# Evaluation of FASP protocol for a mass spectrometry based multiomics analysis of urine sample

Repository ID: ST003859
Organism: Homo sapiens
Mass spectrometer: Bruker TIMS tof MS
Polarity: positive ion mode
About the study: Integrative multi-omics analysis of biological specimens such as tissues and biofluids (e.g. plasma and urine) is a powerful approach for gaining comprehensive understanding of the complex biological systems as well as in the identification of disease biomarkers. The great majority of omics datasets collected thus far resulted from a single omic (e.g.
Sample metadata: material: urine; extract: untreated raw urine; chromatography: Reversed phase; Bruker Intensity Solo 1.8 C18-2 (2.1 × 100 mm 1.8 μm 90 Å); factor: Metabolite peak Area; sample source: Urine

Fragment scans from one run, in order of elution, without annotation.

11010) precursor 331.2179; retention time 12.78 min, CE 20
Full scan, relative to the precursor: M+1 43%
strong (>30%): 57.070 61.037 83.048 125.093 126.020 174.988 277.098 331.222
medium (5-30%): 104.040 118.034 147.018 194.041 216.885 241.103

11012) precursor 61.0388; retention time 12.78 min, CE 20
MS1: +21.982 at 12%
strong (>30%): 42.340 42.405 44.897 53.748

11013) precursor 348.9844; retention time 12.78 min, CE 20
strong (>30%): 288.992 325.092
medium (5-30%): 129.842 139.916 152.972 178.098 294.683

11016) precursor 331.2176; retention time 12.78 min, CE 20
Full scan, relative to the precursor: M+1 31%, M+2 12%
strong (>30%): 41.040 53.036 71.047 75.026 79.053 98.984 167.856 200.852 331.218
medium (5-30%): 53.058 154.969 169.886 184.783 199.118 238.145 264.769 267.009 269.790

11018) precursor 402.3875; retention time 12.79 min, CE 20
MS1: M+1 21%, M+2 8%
strong (>30%): 55.053 143.083 262.248 345.122 402.389
medium (5-30%): 49.946 63.049 64.045 73.916 84.103 184.068 224.054 264.263 264.832 279.214 279.282 297.106 322.134

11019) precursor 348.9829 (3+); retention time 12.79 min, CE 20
strong (>30%): 45.032 135.905 150.027 245.191
medium (5-30%): 49.132 55.317 56.847 59.535 65.998 86.926 90.467 132.510 148.023 163.342 175.719 183.759 280.090 351.160

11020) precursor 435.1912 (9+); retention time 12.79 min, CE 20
strong (>30%): 40.960 43.018 136.001 155.009 166.057 171.097 181.007 184.068 209.929 215.017 259.164 260.170 283.026 314.268 338.274 377.055 435.190 503.321

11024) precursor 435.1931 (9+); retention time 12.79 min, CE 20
strong (>30%): 181.970 244.586 248.079 259.164 260.167 265.250 327.173 337.263 415.786 425.803
medium (5-30%): 42.871 47.071 260.231 339.283 419.205 419.279 427.713 650.350

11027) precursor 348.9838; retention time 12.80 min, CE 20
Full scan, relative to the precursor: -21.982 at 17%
strong (>30%): 57.069 61.038 119.085 209.048 267.000 316.990 327.050
medium (5-30%): 121.138 125.840 135.947 146.170 191.151 230.805 237.941 248.020 256.170 265.954 268.913

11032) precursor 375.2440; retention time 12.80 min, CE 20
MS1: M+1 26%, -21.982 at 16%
strong (>30%): 375.245
medium (5-30%): 107.083 296.128 370.153
weak (<5%): 53.923 55.912 171.830 200.896 230.084 237.965 249.905 254.101 267.739 316.864 322.349 373.417

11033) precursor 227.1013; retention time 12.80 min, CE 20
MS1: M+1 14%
strong (>30%): 55.017 55.933 58.940
medium (5-30%): 54.013 129.064 130.904 153.873 210.854

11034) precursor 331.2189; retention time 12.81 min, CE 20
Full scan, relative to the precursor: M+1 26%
strong (>30%): 58.064 71.083 85.096 158.090 161.094 239.174 263.085 263.125 277.208
medium (5-30%): 54.004 94.894 117.107 117.933 134.050 213.051 292.088 320.732

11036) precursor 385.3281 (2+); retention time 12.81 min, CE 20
strong (>30%): 71.085 114.054 124.997 133.084 184.071 264.266 283.206 286.163 324.320 359.085
medium (5-30%): 40.397 41.706 63.501 68.430 74.640 76.182 341.355 367.241

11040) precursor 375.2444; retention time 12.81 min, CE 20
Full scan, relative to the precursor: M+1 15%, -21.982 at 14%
strong (>30%): 375.243
medium (5-30%): 57.077 90.981 148.003 186.138 249.103 261.214 296.004 315.187 315.229
weak (<5%): 71.032 155.886 183.116 205.214 228.820 273.328 287.923 306.064

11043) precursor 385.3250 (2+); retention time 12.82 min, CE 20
strong (>30%): 55.056 60.078 184.071 236.232 265.265 278.077 295.191 305.204 307.044 324.316 387.169
medium (5-30%): 40.589 48.911 53.893 63.329 64.859 72.621 77.790

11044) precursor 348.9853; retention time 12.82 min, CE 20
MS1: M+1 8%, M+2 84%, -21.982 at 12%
strong (>30%): 40.962 45.032 119.082 124.966 155.856 184.072 193.985 224.024 254.862 259.021 264.825 274.957
medium (5-30%): 137.967 141.157 178.152 198.130 236.825 299.038

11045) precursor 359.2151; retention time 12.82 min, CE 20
strong (>30%): 190.903 359.211
medium (5-30%): 45.032 96.003 99.032 109.997 115.156 136.930 145.064 154.028 165.896 185.076 201.161 258.080 261.182 299.128 322.146 341.248

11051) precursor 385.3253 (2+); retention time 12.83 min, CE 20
strong (>30%): 45.033 45.057 57.069 98.982 124.997 142.935 184.071 184.083 262.250 280.950 387.244
medium (5-30%): 81.032 86.093 295.082 307.132 341.153 387.170 430.397

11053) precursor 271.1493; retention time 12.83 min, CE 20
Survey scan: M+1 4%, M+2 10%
strong (>30%): 42.009 44.012 45.034 254.242
medium (5-30%): 61.080 110.882 154.844 170.980 197.767 222.181 238.043

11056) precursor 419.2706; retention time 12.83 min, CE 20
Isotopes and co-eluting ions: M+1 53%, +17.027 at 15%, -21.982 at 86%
strong (>30%): 81.067 162.994 187.150 188.042 303.211 419.269
medium (5-30%): 41.038 66.016 67.053 140.141 176.895 199.020 217.031 240.011 254.099 259.906 319.190 328.228

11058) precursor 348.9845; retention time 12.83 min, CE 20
strong (>30%): 44.047 122.970 142.077 184.068 185.072 199.163 309.142
medium (5-30%): 56.063 60.950 93.895 161.166 229.112 241.272 244.213 247.777 303.122 308.125 327.858

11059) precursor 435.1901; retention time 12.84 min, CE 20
strong (>30%): 162.934 184.071 255.052 259.165 303.216 311.158 314.054 334.994 337.267 337.288 337.897 351.941 394.043
medium (5-30%): 103.971 121.114 121.128 196.975 259.942

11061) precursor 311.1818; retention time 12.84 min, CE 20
strong (>30%): 41.037 43.023 57.068 68.996 73.027 101.018 112.045 121.026 139.110 163.075 166.091 167.104 237.108 246.646 253.175 265.178 265.202 293.170

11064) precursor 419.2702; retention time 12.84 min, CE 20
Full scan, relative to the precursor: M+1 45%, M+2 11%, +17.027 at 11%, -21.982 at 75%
strong (>30%): 419.270
medium (5-30%): 57.069 67.051 88.036 135.002 136.931 137.826 160.004 163.111 166.090 198.996 217.031 219.062 276.055 313.141 342.251 364.209
weak (<5%): 61.975

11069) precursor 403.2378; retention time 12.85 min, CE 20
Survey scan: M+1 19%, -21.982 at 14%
strong (>30%): 110.974 163.108 169.006 211.083 278.282 403.235
medium (5-30%): 43.984 105.869 107.030 139.858 235.176 253.175 291.946 356.953 372.015 394.324

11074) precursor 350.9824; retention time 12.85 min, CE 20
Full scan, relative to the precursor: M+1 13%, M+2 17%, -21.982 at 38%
strong (>30%): 40.970 55.058 82.942 99.025 150.012 184.072 185.128 199.145 232.822 242.930 253.191 264.273 272.977 295.105 333.141
medium (5-30%): 40.034 218.908 341.341

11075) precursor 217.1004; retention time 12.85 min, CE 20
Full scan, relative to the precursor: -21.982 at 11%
strong (>30%): 54.946 83.009 158.970 217.103
medium (5-30%): 43.015 43.964 99.095

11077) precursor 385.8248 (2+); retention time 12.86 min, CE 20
strong (>30%): 129.135 164.918 184.071 231.072 325.214 344.161
medium (5-30%): 40.369 41.485 43.063 50.451 61.013 90.862 102.056 103.192 111.462 111.581 160.257 418.401

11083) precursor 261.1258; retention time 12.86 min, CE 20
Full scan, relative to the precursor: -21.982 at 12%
strong (>30%): 73.066 125.934 130.978 133.973 201.046 261.125
medium (5-30%): 119.020 120.962 160.034 185.973 201.103 216.092 252.136

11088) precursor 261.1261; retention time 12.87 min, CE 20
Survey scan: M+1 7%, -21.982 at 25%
strong (>30%): 81.069 155.974 220.010
medium (5-30%): 46.899 96.892 198.807 222.059 233.967
